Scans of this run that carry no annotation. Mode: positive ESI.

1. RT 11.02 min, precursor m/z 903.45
"mz","rel_int [%]"
"158.96","20"
"226.95","100"
"353.21","12"
"362.93","26"
"390.04","14"
"508.15","17"
"515.25","14"
"566.89","38"
"634.88","28"
"661.30","14"
"702.86","32"
"770.85","17"
"901.54","34"
"903.57","28"

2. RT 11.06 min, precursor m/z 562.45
"mz","rel_int [%]"
"158.96","42"
"226.95","68"
"291.23","12"
"294.94","25"
"362.93","55"
"430.91","12"
"495.87","11"
"559.38","40"
"559.52","11"
"560.39","21"
"560.50","17"
"562.37","14"
"562.51","100"
"562.59","21"

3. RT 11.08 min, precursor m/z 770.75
"mz","rel_int [%]"
"158.96","38"
"226.95","100"
"227.95","15"
"247.14","13"
"362.93","35"
"397.31","13"
"430.91","35"
"498.83","13"
"498.90","41"
"499.90","15"
"566.89","42"
"634.88","19"
"766.63","15"
"770.87","26"

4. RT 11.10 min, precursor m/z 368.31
"mz","rel_int [%]"
"144.10","8"
"184.89","8"
"253.92","9"
"254.60","8"
"282.31","95"
"283.31","25"
"298.31","12"
"308.33","22"
"309.33","11"
"326.34","71"
"327.34","33"
"366.37","9"
"368.35","100"
"368.42","14"

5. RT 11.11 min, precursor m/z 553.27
"mz","rel_int [%]"
"250.25","10"
"251.26","9"
"264.27","6"
"278.28","9"
"441.22","15"
"497.28","100"
"498.28","33"
"534.52","11"
"535.53","7"
"550.63","19"
"551.35","6"
"551.51","8"
"551.62","12"
"553.38","9"

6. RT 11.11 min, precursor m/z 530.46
"mz","rel_int [%]"
"66.06","7"
"158.96","12"
"162.01","8"
"223.98","6"
"226.95","37"
"257.14","9"
"270.28","7"
"286.82","7"
"323.99","8"
"387.28","6"
"461.31","6"
"528.45","10"
"528.55","18"
"530.53","100"

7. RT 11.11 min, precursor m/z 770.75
"mz","rel_int [%]"
"158.97","14"
"226.95","100"
"228.96","8"
"297.35","8"
"362.93","38"
"430.91","55"
"431.92","9"
"498.90","46"
"566.88","25"
"567.89","12"
"634.88","32"
"702.87","11"
"703.57","8"
"770.83","10"

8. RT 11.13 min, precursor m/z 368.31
"mz","rel_int [%]"
"88.73","7"
"184.89","13"
"237.11","7"
"239.95","9"
"252.88","14"
"253.89","6"
"282.31","84"
"283.32","14"
"308.33","9"
"326.34","49"
"327.34","8"
"366.14","9"
"368.35","100"
"368.42","23"

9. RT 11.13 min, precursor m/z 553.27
"mz","rel_int [%]"
"108.42","13"
"152.14","11"
"254.32","12"
"265.26","15"
"276.15","13"
"497.28","83"
"498.28","44"
"508.55","14"
"509.54","18"
"535.52","13"
"535.61","18"
"550.62","100"
"551.63","50"
"553.38","32"

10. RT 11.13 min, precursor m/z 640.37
"mz","rel_int [%]"
"226.95","17"
"308.33","8"
"365.20","9"
"370.83","9"
"391.23","9"
"445.92","8"
"472.25","9"
"478.14","8"
"544.54","8"
"566.89","8"
"576.38","8"
"602.00","10"
"637.53","11"
"640.44","100"

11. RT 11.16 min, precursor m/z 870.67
"mz","rel_int [%]"
"158.97","15"
"200.96","11"
"226.95","100"
"362.93","25"
"430.91","37"
"494.57","13"
"498.89","12"
"503.23","14"
"522.60","12"
"533.25","30"
"592.27","15"
"593.27","20"
"594.28","26"
"598.84","11"

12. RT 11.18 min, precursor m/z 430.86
"mz","rel_int [%]"
"136.28","5"
"158.96","28"
"184.89","11"
"195.06","5"
"226.95","100"
"227.95","8"
"228.96","5"
"292.92","6"
"294.94","12"
"311.29","7"
"320.86","6"
"362.99","6"
"428.24","9"
"429.32","6"

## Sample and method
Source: Cyanobacteria
Mass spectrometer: maXis
Preparation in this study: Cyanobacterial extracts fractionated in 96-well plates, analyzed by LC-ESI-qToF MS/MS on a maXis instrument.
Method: LC-ESI-qToF MS/MS, maXis
Project: Cyanobacteria
Repository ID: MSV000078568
